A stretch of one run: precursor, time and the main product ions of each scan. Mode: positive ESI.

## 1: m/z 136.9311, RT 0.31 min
**Big peaks (33-100%)** 136.931
**Mid-size peaks (8-33%)** 84.960 100.024 118.921
**Small peaks (0-8%)** 82.014 88.953 102.970 118.035 123.039 131.002

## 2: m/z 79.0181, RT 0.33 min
**Big peaks (33-100%)** 76.515 79.018
**Small peaks (0-8%)** 75.945 77.013 77.017

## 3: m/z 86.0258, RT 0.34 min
**Big peaks (33-100%)** 79.018
**Mid-size peaks (8-33%)** 84.015
**Small peaks (0-8%)** 75.010

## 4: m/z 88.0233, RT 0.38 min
**Big peaks (33-100%)** 79.018 88.023
**Small peaks (0-8%)** 77.013 81.014 85.018

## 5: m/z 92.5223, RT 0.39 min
**Big peaks (33-100%)** 79.018 81.015 84.960 90.020
**Mid-size peaks (8-33%)** 78.968 84.015 88.023
**Small peaks (0-8%)** 75.010 75.945 79.942

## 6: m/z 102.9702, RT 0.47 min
**Big peaks (33-100%)** 84.960
**Mid-size peaks (8-33%)** 102.970
**Small peaks (0-8%)** 79.018 88.023

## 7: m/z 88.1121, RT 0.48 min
**Big peaks (33-100%)** 79.018 88.112

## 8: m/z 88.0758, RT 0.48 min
**Big peaks (33-100%)** 88.076
**Mid-size peaks (8-33%)** 79.018

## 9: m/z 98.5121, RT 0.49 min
**Big peaks (33-100%)** 87.004
**Mid-size peaks (8-33%)** 77.999 90.948 96.009
**Small peaks (0-8%)** 80.050 81.034 81.070 96.044

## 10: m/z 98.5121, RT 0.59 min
**Big peaks (33-100%)** 87.004
**Mid-size peaks (8-33%)** 77.999 90.948
**Small peaks (0-8%)** 81.034 81.070 96.009

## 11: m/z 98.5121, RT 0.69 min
**Big peaks (33-100%)** 87.004
**Mid-size peaks (8-33%)** 90.948 96.009
**Small peaks (0-8%)** 77.999 81.034 81.070

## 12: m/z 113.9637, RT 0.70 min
**Big peaks (33-100%)** 90.948 113.964
**Mid-size peaks (8-33%)** 86.060 91.057 108.958
**Small peaks (0-8%)** 96.045 96.081 97.028 97.084

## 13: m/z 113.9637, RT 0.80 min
**Big peaks (33-100%)** 90.948 113.964
**Mid-size peaks (8-33%)** 86.060 91.058 108.958
**Small peaks (0-8%)** 96.044 96.081 97.028 97.065

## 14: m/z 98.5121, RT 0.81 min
**Big peaks (33-100%)** 87.004
**Mid-size peaks (8-33%)** 90.948 96.009
**Small peaks (0-8%)** 77.999 81.070

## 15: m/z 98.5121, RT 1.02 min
**Big peaks (33-100%)** 87.004
**Mid-size peaks (8-33%)** 77.999 90.948 96.009
**Small peaks (0-8%)** 82.029

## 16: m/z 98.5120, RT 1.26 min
**Big peaks (33-100%)** 87.004
**Mid-size peaks (8-33%)** 77.999 90.948
**Small peaks (0-8%)** 81.070 82.029 96.009

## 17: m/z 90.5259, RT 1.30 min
**Big peaks (33-100%)** 79.018 88.023

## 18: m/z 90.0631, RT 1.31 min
**Big peaks (33-100%)** 79.018 88.023
**Mid-size peaks (8-33%)** 90.063
**Small peaks (0-8%)** 87.004

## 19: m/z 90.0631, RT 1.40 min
**Big peaks (33-100%)** 79.018 88.023
**Mid-size peaks (8-33%)** 90.063
**Small peaks (0-8%)** 87.004

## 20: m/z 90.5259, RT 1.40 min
**Big peaks (33-100%)** 79.018 88.023
**Small peaks (0-8%)** 79.950

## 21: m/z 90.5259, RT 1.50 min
**Big peaks (33-100%)** 79.018 88.023

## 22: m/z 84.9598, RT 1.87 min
**Big peaks (33-100%)** 84.960
**Mid-size peaks (8-33%)** 85.040 85.076
**Small peaks (0-8%)** 85.029 85.048 85.065 85.084

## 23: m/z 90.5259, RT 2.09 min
**Big peaks (33-100%)** 79.018 88.023

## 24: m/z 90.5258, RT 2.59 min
**Big peaks (33-100%)** 79.018 88.023

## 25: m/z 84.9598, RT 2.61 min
**Big peaks (33-100%)** 84.960
**Small peaks (0-8%)** 76.982 80.014

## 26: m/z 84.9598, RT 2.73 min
**Big peaks (33-100%)** 84.960
**Small peaks (0-8%)** 77.057

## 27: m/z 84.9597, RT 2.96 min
**Big peaks (33-100%)** 84.960
**Mid-size peaks (8-33%)** 85.040 85.048 85.065 85.076
**Small peaks (0-8%)** 85.028

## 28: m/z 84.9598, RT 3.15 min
**Big peaks (33-100%)** 84.960
**Mid-size peaks (8-33%)** 85.040 85.065 85.076
**Small peaks (0-8%)** 84.912 85.029 85.048

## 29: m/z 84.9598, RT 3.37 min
**Big peaks (33-100%)** 84.960
**Mid-size peaks (8-33%)** 85.040 85.048 85.076
**Small peaks (0-8%)** 85.029

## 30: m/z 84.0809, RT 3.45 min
**Big peaks (33-100%)** 84.045
**Mid-size peaks (8-33%)** 84.081

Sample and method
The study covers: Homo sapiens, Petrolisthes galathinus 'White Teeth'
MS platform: Q Exactive
Sample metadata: extract: methanol-water (1:1); method: C18 reverse phase, ESI positive, Q Exactive
Title: phase2 1000 teeth
